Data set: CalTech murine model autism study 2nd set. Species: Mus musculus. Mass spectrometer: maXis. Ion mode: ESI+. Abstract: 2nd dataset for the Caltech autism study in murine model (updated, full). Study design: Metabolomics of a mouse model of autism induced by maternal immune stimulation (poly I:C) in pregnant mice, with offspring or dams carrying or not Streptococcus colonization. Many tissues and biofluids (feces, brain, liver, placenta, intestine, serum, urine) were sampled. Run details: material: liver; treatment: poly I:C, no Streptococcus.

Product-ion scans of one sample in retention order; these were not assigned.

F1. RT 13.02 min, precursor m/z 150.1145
productMz <- c(80.947, 82.943, 111.077, 123.964, 130.082, 131.972, 132.102, 133.078, 134.097, 135.107, 150.114)
abundance <- c(6, 10, 4, 7, 4, 6, 15, 2, 5, 8, 100)

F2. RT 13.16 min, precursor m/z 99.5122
productMz <- c(74.939, 83.083, 88.988, 97.009)
abundance <- c(32, 50, 32, 100)

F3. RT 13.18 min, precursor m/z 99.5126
productMz <- c(74.937, 88.003, 97.009, 98.006)
abundance <- c(12, 41, 100, 49)

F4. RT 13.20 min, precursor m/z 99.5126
productMz <- c(88.005, 89.003, 97.008)
abundance <- c(13, 17, 100)

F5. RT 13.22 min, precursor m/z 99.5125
productMz <- c(82.064, 97.008, 99.513)
abundance <- c(10, 100, 56)

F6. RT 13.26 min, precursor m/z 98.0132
productMz <- c(79.003, 88.002, 88.053, 93.004, 96.009, 98.013)
abundance <- c(51, 100, 59, 54, 48, 49)

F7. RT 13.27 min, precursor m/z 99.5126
productMz <- c(82.030, 88.004, 97.010, 98.009)
abundance <- c(6, 53, 100, 17)

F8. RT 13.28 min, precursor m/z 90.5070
productMz <- c(84.944, 85.069, 87.009, 88.004, 88.102)
abundance <- c(11, 28, 18, 100, 18)

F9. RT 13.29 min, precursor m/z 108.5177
productMz <- c(86.954, 87.004, 88.005, 89.906, 95.008, 96.000, 97.010, 97.991, 98.013, 99.015, 99.949, 100.014)
abundance <- c(8, 11, 37, 6, 6, 12, 13, 14, 100, 10, 10, 21)

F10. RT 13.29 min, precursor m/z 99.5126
productMz <- c(74.937, 88.004, 89.000, 92.950, 96.011, 97.010, 98.008)
abundance <- c(6, 40, 4, 7, 7, 100, 23)

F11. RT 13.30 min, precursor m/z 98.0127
productMz <- c(88.004, 95.992, 96.009, 98.013)
abundance <- c(100, 37, 79, 96)

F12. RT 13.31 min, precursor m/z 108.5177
productMz <- c(82.999, 86.005, 87.003, 88.002, 96.011, 97.011, 97.977, 98.014, 98.111, 99.014, 100.039, 101.009, 101.042, 105.016, 106.016)
abundance <- c(8, 7, 36, 18, 40, 7, 7, 100, 7, 5, 5, 7, 5, 9, 28)

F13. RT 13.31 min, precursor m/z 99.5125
productMz <- c(88.004, 96.014, 97.010, 98.008)
abundance <- c(26, 6, 100, 7)

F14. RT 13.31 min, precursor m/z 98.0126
productMz <- c(86.008, 87.005, 87.948, 88.005, 90.003, 92.951, 96.008, 98.015)
abundance <- c(36, 58, 11, 100, 16, 13, 25, 10)

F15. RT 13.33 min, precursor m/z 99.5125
productMz <- c(74.937, 77.996, 79.000, 87.005, 88.005, 89.002, 89.950, 92.947, 93.004, 96.010, 97.010, 98.008)
abundance <- c(8, 9, 32, 81, 46, 15, 9, 6, 10, 67, 100, 48)

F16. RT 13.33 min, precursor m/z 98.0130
productMz <- c(79.004, 86.006, 87.004, 88.003, 88.951, 90.948, 96.009, 98.012)
abundance <- c(22, 32, 14, 54, 13, 10, 100, 55)

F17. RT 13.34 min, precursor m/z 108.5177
productMz <- c(77.999, 82.000, 85.002, 86.006, 87.005, 88.003, 88.951, 96.009, 97.010, 98.013, 99.016, 100.014, 101.022, 105.009, 106.012, 107.017)
abundance <- c(21, 8, 5, 28, 100, 16, 6, 55, 9, 48, 7, 6, 5, 14, 9, 8)

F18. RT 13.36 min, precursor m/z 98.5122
productMz <- c(74.939, 78.000, 84.957, 87.005, 87.122, 88.005, 88.024, 90.949, 95.013, 96.010, 96.116, 97.010)
abundance <- c(4, 14, 5, 91, 5, 15, 13, 4, 5, 100, 5, 79)

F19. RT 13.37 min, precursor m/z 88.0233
productMz <- c(86.006, 86.499)
abundance <- c(100, 72)

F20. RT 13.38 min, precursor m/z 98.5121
productMz <- c(77.999, 82.995, 87.004, 88.005, 88.067, 88.957, 89.003, 90.008, 90.935, 90.950, 96.010, 97.008)
abundance <- c(7, 6, 55, 12, 9, 6, 6, 6, 4, 23, 100, 29)

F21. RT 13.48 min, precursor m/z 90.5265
productMz <- c(77.997, 79.022, 86.986, 87.004, 88.003, 88.022)
abundance <- c(12, 18, 15, 100, 23, 63)

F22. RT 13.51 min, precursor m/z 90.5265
productMz <- c(85.069, 87.003, 87.998, 88.024, 88.958)
abundance <- c(23, 87, 16, 100, 14)

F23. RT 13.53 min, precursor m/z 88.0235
productMz <- c(86.005)
abundance <- c(100)

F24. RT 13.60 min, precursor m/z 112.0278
productMz <- c(75.011, 78.997, 79.019, 84.018, 87.006, 88.004, 88.024, 90.014, 90.951, 91.028, 93.020, 97.010, 97.028, 98.008, 99.020, 100.013, 100.033, 101.012, 101.032, 106.017, 107.013, 109.016, 110.013, 112.028)
abundance <- c(5, 3, 3, 7, 5, 11, 18, 8, 3, 8, 28, 25, 15, 16, 12, 7, 5, 3, 4, 7, 5, 8, 5, 100)

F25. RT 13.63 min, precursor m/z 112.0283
productMz <- c(79.018, 84.014, 88.005, 88.024, 90.947, 93.021, 94.021, 97.011, 97.029, 98.008, 98.090, 99.020, 100.013, 100.032, 101.946, 102.026, 106.015, 106.032, 107.013, 109.021, 110.018, 112.028)
abundance <- c(11, 8, 5, 23, 5, 40, 5, 16, 32, 19, 3, 38, 14, 7, 4, 7, 17, 14, 8, 9, 3, 100)

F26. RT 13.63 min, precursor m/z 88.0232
productMz <- c(87.005, 87.040)
abundance <- c(100, 24)

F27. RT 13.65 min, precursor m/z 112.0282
productMz <- c(79.000, 79.014, 80.002, 84.016, 88.005, 88.024, 89.001, 90.015, 90.948, 93.019, 97.009, 97.031, 98.007, 99.019, 100.013, 100.034, 101.948, 106.023, 107.009, 108.893, 109.024, 110.017, 112.029)
abundance <- c(2, 2, 2, 6, 4, 5, 2, 2, 4, 18, 16, 4, 8, 12, 8, 6, 2, 4, 4, 2, 4, 4, 100)

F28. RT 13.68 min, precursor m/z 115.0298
productMz <- c(74.938, 87.006, 90.947, 95.018, 100.029, 100.945, 108.957, 109.957, 113.038, 115.033)
abundance <- c(29, 61, 100, 57, 51, 62, 64, 30, 42, 46)

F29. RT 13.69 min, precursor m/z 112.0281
productMz <- c(79.025, 81.013, 84.015, 87.997, 88.024, 91.003, 93.019, 97.009, 97.029, 98.006, 99.019, 100.011, 100.038, 101.012, 102.026, 102.062, 103.019, 106.015, 106.037, 106.954, 108.015, 109.038, 112.028)
abundance <- c(2, 2, 6, 2, 11, 2, 31, 15, 6, 9, 12, 14, 3, 2, 2, 2, 2, 4, 2, 2, 2, 3, 100)

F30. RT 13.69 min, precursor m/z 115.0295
productMz <- c(74.939, 90.947, 93.018, 95.019, 96.973, 101.945, 102.024, 103.011, 105.029, 111.994, 113.014)
abundance <- c(30, 100, 18, 19, 25, 20, 16, 19, 22, 23, 22)

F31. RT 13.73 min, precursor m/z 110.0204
productMz <- c(75.009, 77.998, 86.007, 87.005, 88.021, 95.011, 95.973, 96.009, 97.009, 97.032, 98.012, 99.015, 100.012, 100.027, 105.015, 106.852, 110.020)
abundance <- c(4, 18, 11, 100, 12, 12, 5, 74, 9, 5, 26, 31, 5, 5, 13, 6, 9)

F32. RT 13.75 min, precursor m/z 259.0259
productMz <- c(74.931, 112.992, 131.003, 132.004, 149.014, 149.952, 166.982, 167.022, 171.043, 175.987, 184.988, 186.985, 189.058, 200.927, 202.998, 204.013, 206.938, 212.000, 217.051, 217.861, 223.049, 224.058, 225.887, 225.961, 236.976, 241.001, 241.050, 256.048)
abundance <- c(15, 9, 60, 9, 21, 8, 13, 27, 7, 8, 43, 19, 9, 8, 20, 8, 14, 8, 9, 11, 100, 8, 7, 8, 9, 7, 7, 11)

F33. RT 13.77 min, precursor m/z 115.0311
productMz <- c(85.998, 86.010, 90.947, 93.020, 100.005, 102.943, 108.942, 108.957, 109.963, 113.017)
abundance <- c(8, 7, 100, 10, 12, 12, 15, 33, 7, 20)

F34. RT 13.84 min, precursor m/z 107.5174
productMz <- c(84.015, 87.005, 92.016, 93.022, 95.013, 99.015, 102.027, 105.021)
abundance <- c(20, 13, 9, 100, 13, 10, 17, 17)

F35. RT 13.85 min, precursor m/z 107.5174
productMz <- c(84.014, 86.007, 87.004, 93.019, 95.019)
abundance <- c(19, 43, 25, 100, 24)

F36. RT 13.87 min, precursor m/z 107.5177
productMz <- c(82.979, 88.954, 90.902, 93.021, 94.988, 95.012, 98.014, 105.002, 105.030)
abundance <- c(46, 38, 30, 100, 21, 65, 38, 46, 32)

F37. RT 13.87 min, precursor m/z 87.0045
productMz <- c(84.066, 87.005)
abundance <- c(51, 100)

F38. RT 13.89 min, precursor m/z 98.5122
productMz <- c(86.882, 87.004, 90.947, 96.008, 97.009)
abundance <- c(5, 100, 5, 74, 4)

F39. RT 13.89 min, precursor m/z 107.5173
productMz <- c(84.016, 86.006, 87.003, 93.000, 93.021, 95.008, 102.017, 105.029)
abundance <- c(24, 100, 44, 35, 69, 49, 39, 14)

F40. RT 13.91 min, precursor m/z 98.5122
productMz <- c(82.918, 86.982, 87.003, 90.948, 95.012, 96.010)
abundance <- c(5, 4, 66, 11, 13, 100)

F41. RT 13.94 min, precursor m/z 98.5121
productMz <- c(77.998, 82.995, 87.004, 87.044, 87.065, 90.006, 90.910, 90.943, 94.991, 96.010)
abundance <- c(4, 6, 100, 11, 6, 8, 5, 6, 6, 68)

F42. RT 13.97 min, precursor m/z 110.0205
productMz <- c(86.007, 87.004, 96.010, 98.017, 99.014, 108.020)
abundance <- c(9, 100, 64, 5, 32, 6)

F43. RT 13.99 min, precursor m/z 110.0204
productMz <- c(77.999, 86.007, 87.005, 88.006, 96.010, 98.014, 99.013, 105.014, 110.021)
abundance <- c(13, 8, 100, 7, 84, 6, 19, 10, 6)

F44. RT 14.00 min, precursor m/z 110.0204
productMz <- c(77.999, 86.007, 87.004, 95.012, 96.009, 98.016, 99.013, 105.014, 110.022)
abundance <- c(12, 10, 100, 9, 74, 6, 28, 6, 5)

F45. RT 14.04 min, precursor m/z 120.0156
productMz <- c(88.005, 107.008, 108.015, 108.916, 111.010, 111.023, 111.040, 111.971, 115.960, 116.001, 120.015)
abundance <- c(10, 25, 19, 11, 12, 16, 10, 6, 7, 11, 100)

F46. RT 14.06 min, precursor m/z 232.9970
productMz <- c(100.969, 113.963, 115.957, 116.965, 129.953, 131.975, 132.971, 144.953, 148.991, 151.979, 156.958, 162.969, 163.980, 164.986, 173.082, 188.985, 190.961, 190.985, 191.028, 191.969, 192.980, 199.982, 206.907, 207.026, 208.975, 209.944, 209.986, 211.941)
abundance <- c(9, 15, 19, 16, 10, 14, 8, 7, 15, 12, 9, 12, 9, 83, 7, 8, 16, 11, 7, 18, 100, 9, 8, 8, 16, 7, 26, 8)

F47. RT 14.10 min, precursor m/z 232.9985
productMz <- c(100.973, 113.964, 115.956, 145.967, 146.981, 148.989, 157.989, 158.115, 159.995, 162.975, 163.976, 164.986, 168.943, 190.904, 190.964, 191.969, 192.929, 192.980, 193.938, 193.980, 197.066, 203.994, 204.967, 207.046, 208.979, 209.980, 211.944, 212.949)
abundance <- c(7, 11, 13, 15, 7, 18, 13, 8, 6, 6, 10, 45, 7, 8, 18, 28, 7, 100, 7, 16, 8, 6, 6, 7, 10, 24, 9, 12)

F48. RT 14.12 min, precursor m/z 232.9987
productMz <- c(113.965, 115.956, 132.955, 144.949, 144.965, 145.963, 147.978, 148.955, 148.984, 149.988, 162.926, 162.973, 162.990, 164.890, 164.986, 165.993, 176.190, 180.962, 186.929, 190.959, 191.967, 192.980, 193.984, 200.951, 205.975, 208.974, 209.982, 217.910)
abundance <- c(10, 11, 6, 6, 13, 7, 8, 6, 6, 9, 7, 10, 21, 7, 68, 8, 6, 6, 6, 9, 13, 100, 9, 6, 9, 15, 33, 6)

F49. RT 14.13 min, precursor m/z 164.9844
productMz <- c(84.960, 89.058, 90.947, 97.967, 98.974, 116.942, 116.961, 123.946, 124.016, 124.081, 125.988, 128.961, 134.005, 141.975, 143.997, 145.937, 148.951, 152.958, 152.976, 153.958, 159.956, 161.999, 162.992, 164.987)
abundance <- c(58, 8, 9, 14, 10, 16, 19, 12, 23, 11, 25, 8, 11, 14, 36, 17, 11, 7, 12, 11, 10, 7, 13, 100)

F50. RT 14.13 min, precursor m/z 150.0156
productMz <- c(99.001, 99.044, 105.004, 106.000, 116.963, 121.064, 122.017, 126.836, 129.019, 130.963, 131.001, 131.932, 131.970, 132.004, 132.100, 136.976, 140.952, 141.952, 150.015)
abundance <- c(11, 13, 25, 13, 10, 17, 16, 9, 13, 16, 18, 20, 9, 39, 35, 13, 13, 32, 100)

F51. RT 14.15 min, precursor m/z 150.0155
productMz <- c(87.043, 95.873, 113.965, 122.018, 123.022, 125.916, 127.043, 128.016, 131.003, 132.005, 132.101, 139.986, 140.943, 150.014)
abundance <- c(67, 67, 49, 73, 31, 47, 44, 40, 58, 53, 100, 49, 53, 96)
